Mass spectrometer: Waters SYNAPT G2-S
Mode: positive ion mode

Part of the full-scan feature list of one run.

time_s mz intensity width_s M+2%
501 138.984 2.0e2 18 -
501 317.047 1.4e2 22 -
502 154.982 1.2e2 6 -
504 183.107 3.8e2 8 -
504 218.925 1.3e2 18 -
507 124.080 2.1e2 44 -
507 181.930 2.0e2 13 -
507 111.961 1.6e2 16 -
507 158.092 1.5e2 12 -
508 274.169 2.7e2 16 -
508 157.997 1.7e2 33 -
508 117.928 1.4e2 21 -
509 191.936 3.0e2 41 -
509 163.069 2.9e2 14 -
509 219.052 2.7e2 25 -
509 243.153 2.7e2 5 -
509 258.053 2.7e2 10 -
509 145.029 2.1e2 20 -
509 212.063 1.6e2 6 -
509 207.094 1.5e2 6 -
509 144.076 1.0e2 13 -
509 273.110 1.0e2 12 -
510 118.020 3.1e2 17 -
510 121.058 2.4e2 6 -
510 187.121 1.5e2 22 -
510 225.106 1.5e2 10 -
510 178.153 1.3e2 9 -
511 125.979 3.9e2 33 -
511 195.095 3.4e2 7 -
511 124.949 2.5e2 21 -
511 239.123 2.2e2 13 -
511 165.984 1.6e2 14 -
511 171.114 1.1e2 10 -
511 217.080 1.0e2 11 -
512 89.932 4.0e2 5 -
512 114.964 3.7e2 9 -
512 91.046 2.9e2 19 -
512 140.062 1.9e2 20 -
512 233.111 1.9e2 13 -
512 179.083 1.7e2 38 -
514 284.236 2.9e2 31 -
514 287.183 2.6e2 9 -
514 149.018 2.2e2 25 -
514 267.061 1.8e2 14 -
514 97.955 1.8e2 7 -
514 240.088 1.7e2 13 -
514 215.035 1.6e2 12 -
515 268.019 2.8e2 10 -
515 127.971 1.8e2 17 -
516 265.142 3.4e2 16 -
516 251.014 2.7e2 13 -
516 181.103 2.3e2 19 -
516 192.141 2.3e2 13 -
516 269.133 2.2e2 41 -
516 221.112 2.0e2 12 -
519 217.954 1.6e2 20 -
519 366.144 1.2e2 14 -
519 93.967 9.9e1 16 -
521 130.961 3.5e2 10 -
521 135.073 2.1e2 14 -
521 251.123 2.1e2 25 -
521 143.953 1.7e2 17 -
522 209.112 1.7e2 21 -
522 282.036 1.7e2 13 -
522 161.055 1.4e2 25 -
523 230.886 2.0e2 18 -
524 99.962 3.2e2 25 -
524 219.170 1.4e2 19 -
524 109.962 1.2e2 15 -
526 179.066 2.8e2 10 -
526 181.117 1.7e2 24 -
526 219.077 1.6e2 20 -
528 357.173 2.2e2 16 -
528 199.145 2.1e2 10 -
528 218.152 1.8e2 14 -
528 237.142 1.4e2 13 -
528 267.060 1.2e2 15 -
529 329.158 4.2e2 9 -
529 191.100 2.7e2 18 -
529 109.094 2.3e2 34 -
529 138.965 2.0e2 28 -
529 302.079 2.0e2 11 -
529 217.952 2.0e2 19 -
529 124.079 1.9e2 25 -
529 253.025 1.9e2 28 -
529 255.154 1.8e2 22 -
529 276.197 1.8e2 16 -
532 179.058 2.5e2 9 -
532 151.916 2.2e2 91 -
532 367.177 1.9e2 11 -
532 118.079 1.6e2 13 -
532 317.049 1.3e2 24 -
533 387.238 3.3e2 9 -
533 219.050 2.9e2 14 -
533 161.073 2.5e2 18 -
533 429.245 2.1e2 14 -
533 296.016 1.8e2 27 -
535 139.031 3.5e2 14 -
535 281.049 3.2e2 27 -
535 233.069 2.3e2 9 -
535 133.095 2.0e2 36 -
535 118.020 1.9e2 7 -
535 199.177 1.5e2 15 -
536 91.013 3.5e2 12 -
536 161.071 2.7e2 27 -
536 223.092 2.4e2 7 -
536 77.031 1.8e2 22 -
536 269.057 1.8e2 12 -
536 192.143 1.6e2 13 -
537 235.042 4.2e2 30 -
537 239.121 2.5e2 9 -
537 179.102 2.5e2 9 -
537 175.069 2.4e2 20 -
537 163.069 1.9e2 9 -
537 131.943 1.9e2 22 -
538 413.270 3.5e2 6 -
538 241.881 1.7e2 20 -
538 149.016 1.7e2 13 -
538 249.144 1.7e2 18 -
538 101.052 1.3e2 13 -
540 74.089 3.0e2 6 -
540 94.958 2.9e2 30 -
540 251.124 2.2e2 11 -
541 327.144 1.2e2 12 -
542 183.108 3.2e2 42 -
542 140.990 3.0e2 20 -
542 119.079 2.5e2 90 -
542 200.137 1.4e2 10 -
542 198.179 1.4e2 6 -
544 130.059 1.3e2 25 -
545 167.911 2.1e2 7 -
545 225.908 1.7e2 14 -
545 114.083 1.6e2 11 -
546 284.293 2.1e2 10 -
546 263.124 1.8e2 17 -
546 317.046 1.8e2 11 -
546 99.955 1.3e2 13 -
547 204.134 2.6e2 5 -
547 161.006 1.5e2 21 -
548 329.194 3.1e2 25 -
548 170.091 2.9e2 19 -
548 471.229 2.1e2 9 -
549 208.940 1.9e2 15 -
550 219.052 2.6e2 39 -
550 135.073 2.2e2 6 -
550 235.167 1.9e2 5 -
550 182.187 1.8e2 12 -
551 142.960 4.2e2 12 -
551 291.157 3.6e2 17 -
551 359.207 3.2e2 4 -
551 102.007 2.8e2 7 -
551 181.117 1.4e2 16 -
552 447.300 3.5e2 9 -
552 146.974 2.5e2 16 -
552 175.070 2.1e2 7 -
552 301.201 1.9e2 7 -
552 102.947 1.8e2 32 -
552 218.923 1.6e2 8 -
552 255.116 1.2e2 5 -
553 174.143 3.9e2 7 -
553 290.948 3.7e2 4 -
553 308.206 3.1e2 26 -
553 107.078 2.4e2 21 -
553 138.982 2.4e2 18 -
553 425.317 2.1e2 7 -
553 92.959 2.1e2 11 -
553 114.084 1.8e2 7 -
553 230.886 1.7e2 12 -
553 100.502 1.5e2 8 -
554 149.090 1.6e2 17 -
554 140.955 1.5e2 15 -
554 219.097 9.8e1 8 -
555 163.034 3.3e2 16 -
555 172.971 3.1e2 10 -
555 116.969 2.4e2 19 -
555 101.957 1.4e2 8 -
555 221.148 1.2e2 13 -
557 221.071 3.1e2 5 -
557 179.101 1.8e2 17 -
557 179.058 1.8e2 52 -
557 387.208 9.5e1 11 -
558 415.237 2.3e2 10 -
558 199.144 1.7e2 19 -
558 172.127 1.6e2 33 -
558 158.955 1.6e2 8 -
559 156.884 2.0e2 9 -
559 327.178 1.4e2 8 -
559 171.114 9.7e1 9 -
560 124.949 2.3e2 22 -
560 251.124 1.8e2 22 -
560 118.079 1.4e2 10 -
560 317.052 1.2e2 18 -
560 95.078 1.1e2 12 -
561 284.960 4.3e2 3 -
561 235.126 2.8e2 22 -
561 429.246 2.2e2 21 -
561 138.096 9.6e1 5 -
562 125.979 4.2e2 12 -
562 145.029 2.5e2 14 -
562 197.123 2.3e2 33 -
562 268.908 1.7e2 15 -
562 136.107 1.1e2 10 -
563 181.928 1.7e2 41 -
565 275.113 3.4e2 7 -
565 243.881 1.8e2 24 -
565 261.127 1.2e2 9 -
566 183.093 1.4e2 10 -
567 467.176 1.7e2 13 -
567 201.881 1.5e2 18 -
567 171.093 1.1e2 17 -
570 147.073 1.7e2 11 -
570 145.095 1.5e2 20 -
571 199.174 3.9e2 10 -
571 243.879 2.7e2 26 -
571 207.134 2.7e2 10 -
571 208.939 2.6e2 17 -
571 284.294 2.3e2 40 -
572 245.132 3.8e2 7 -
572 257.134 3.7e2 7 -
572 118.058 3.4e2 15 -
572 177.122 2.8e2 5 -
572 109.962 2.4e2 14 -
572 111.961 1.8e2 6 -
573 87.996 2.5e2 27 -
573 237.145 1.9e2 6 -
573 318.149 1.9e2 6 -
573 219.096 1.7e2 6 -
573 290.858 1.7e2 10 -
573 281.096 1.4e2 19 -
575 192.943 2.7e2 12 -
575 251.160 2.5e2 11 -
575 253.138 2.2e2 16 -
575 175.106 2.0e2 39 -
575 317.047 1.6e2 10 -
575 145.947 1.4e2 17 -
576 156.036 3.2e2 9 -
576 399.206 2.1e2 12 -
576 299.124 1.8e2 10 -
576 158.090 1.5e2 16 -
577 124.080 4.0e2 12 -
577 124.957 4.0e2 8 -
577 239.157 3.5e2 16 -
577 135.073 2.9e2 17 -
577 105.947 2.6e2 7 -
577 125.980 2.1e2 7 -
577 138.981 2.1e2 12 -
577 193.117 1.8e2 13 -
577 125.089 1.5e2 10 -
577 114.084 1.5e2 15 -
577 93.063 1.4e2 8 -
577 218.106 1.4e2 11 -
577 201.145 1.0e2 6 -
577 159.113 9.9e1 14 -
577 167.100 8.6e1 12 -
578 209.112 1.4e2 10 -
578 302.077 1.2e2 21 -
579 185.110 3.4e2 7 -
579 214.913 3.0e2 22 -
579 191.101 2.9e2 7 -
579 179.101 1.9e2 16 -
579 483.166 1.8e2 7 -
579 207.038 1.6e2 6 -
579 305.173 1.5e2 10 -
579 220.108 1.4e2 10 -
580 266.150 2.0e2 12 -
580 161.006 1.7e2 16 -
580 137.089 1.3e2 10 -
580 139.105 1.2e2 13 -
583 228.191 2.1e2 12 -
583 140.063 1.8e2 25 -
583 171.116 1.5e2 8 -
583 165.122 1.5e2 14 -
583 265.137 1.4e2 17 -
583 175.141 2.6e2 6 -
583 357.171 2.3e2 23 -
583 112.960 1.6e2 12 -
583 189.085 1.6e2 26 -
583 125.964 1.2e2 8 -
584 263.158 4.0e2 6 -
584 211.126 2.6e2 4 -
584 119.042 2.4e2 3 -
584 149.126 2.0e2 10 -
584 97.954 1.8e2 5 -
584 234.218 1.8e2 21 -
584 225.908 1.5e2 6 -
584 186.997 1.0e2 7 -
585 175.143 3.2e2 11 -
585 147.111 2.0e2 19 -
585 109.094 1.5e2 28 -
586 203.100 2.7e2 2 -
586 279.155 2.1e2 13 -
586 181.102 2.1e2 10 -
586 491.297 2.1e2 3 -
586 111.961 2.0e2 5 -
586 126.953 1.6e2 27 -
586 260.886 1.4e2 9 -
586 257.134 3.4e2 12 -
586 251.158 3.1e2 7 -
586 191.937 2.8e2 6 -
586 235.126 2.2e2 4 -
586 317.049 2.1e2 19 -
586 172.972 1.8e2 40 -
586 365.211 1.5e2 7 -
587 184.879 4.0e2 13 -
587 198.181 3.3e2 3 -
587 170.090 3.1e2 10 -
587 138.964 2.4e2 10 -
587 155.062 1.5e2 2 -
587 114.958 1.1e2 8 -
587 101.956 2.5e2 9 -
587 397.164 2.3e2 24 -
587 138.982 1.9e2 10 -
587 267.153 1.7e2 20 -
587 371.186 1.6e2 3 -
587 77.030 1.6e2 8 -
587 153.084 1.6e2 16 -
587 219.097 1.1e2 3 -
588 111.038 2.9e2 4 -
588 102.947 2.8e2 16 -
588 309.204 2.7e2 17 -
588 163.142 2.0e2 15 -
589 284.234 3.1e2 14 -
589 229.066 2.3e2 11 -
589 197.912 2.2e2 17 -
589 163.106 1.8e2 14 -
589 149.076 1.7e2 10 -
589 159.075 1.3e2 8 -
589 156.883 2.6e2 8 -
589 337.212 2.3e2 11 -
589 243.096 2.1e2 6 -
589 146.975 1.6e2 18 -
591 237.144 4.0e2 10 -
591 103.948 4.0e2 26 -
591 197.123 3.0e2 8 -
591 209.109 2.9e2 11 -
591 431.267 2.6e2 10 -
591 156.037 1.9e2 9 -
591 231.117 1.9e2 13 -
591 158.090 1.9e2 25 -
591 171.094 1.6e2 10 -
595 236.163 4.0e2 19 -
595 87.997 3.5e2 10 -
595 133.095 2.6e2 12 -
595 173.127 2.1e2 12 -
595 383.212 2.1e2 12 -
595 290.857 1.4e2 8 -
595 201.884 9.2e1 12 -
596 130.961 3.8e2 11 -
596 189.157 2.7e2 3 -
596 97.954 1.9e2 6 -
596 261.130 1.8e2 24 -
596 111.074 1.6e2 11 -
596 174.121 1.1e2 9 -
596 138.975 8.0e1 8 -
597 312.327 3.6e2 17 -
597 231.171 3.4e2 6 -
597 293.108 2.1e2 6 -
597 122.957 1.7e2 9 -
597 159.110 1.5e2 8 -
597 251.121 1.5e2 10 -
597 335.221 1.4e2 6 -
597 701.219 1.1e2 12 -
597 243.882 3.8e2 10 -
597 143.975 3.3e2 4 -
597 174.144 3.1e2 16 -
597 81.063 3.0e2 12 -
597 219.051 2.2e2 13 -
597 147.110 2.1e2 5 -
597 253.176 1.8e2 8 -
597 307.151 1.6e2 9 -
597 230.887 1.5e2 14 -
597 88.995 1.4e2 13 -
597 96.965 1.2e2 10 -
597 222.122 9.9e1 6 -
598 140.990 3.9e2 5 -
598 195.133 3.2e2 6 -
598 170.093 1.9e2 13 -
598 165.086 1.7e2 13 -
598 657.330 1.7e2 6 -
599 255.157 4.2e2 7 -
599 291.194 2.5e2 5 -
599 343.211 2.3e2 13 -
599 315.215 2.1e2 7 -
599 185.110 1.8e2 6 -
599 331.212 1.7e2 7 -
599 240.091 1.7e2 14 -
599 287.109 1.3e2 3 -
600 157.079 2.5e2 6 -
600 181.102 2.4e2 9 -
600 279.231 2.0e2 6 -
600 299.108 1.9e2 6 -
600 131.944 1.9e2 11 -
600 245.152 1.7e2 11 -
600 101.943 1.4e2 10 -
600 235.126 1.3e2 6 -
600 311.164 1.3e2 13 -
600 297.129 1.3e2 6 -
601 381.258 2.3e2 7 -
601 223.167 2.0e2 16 -
601 203.103 1.1e2 8 -
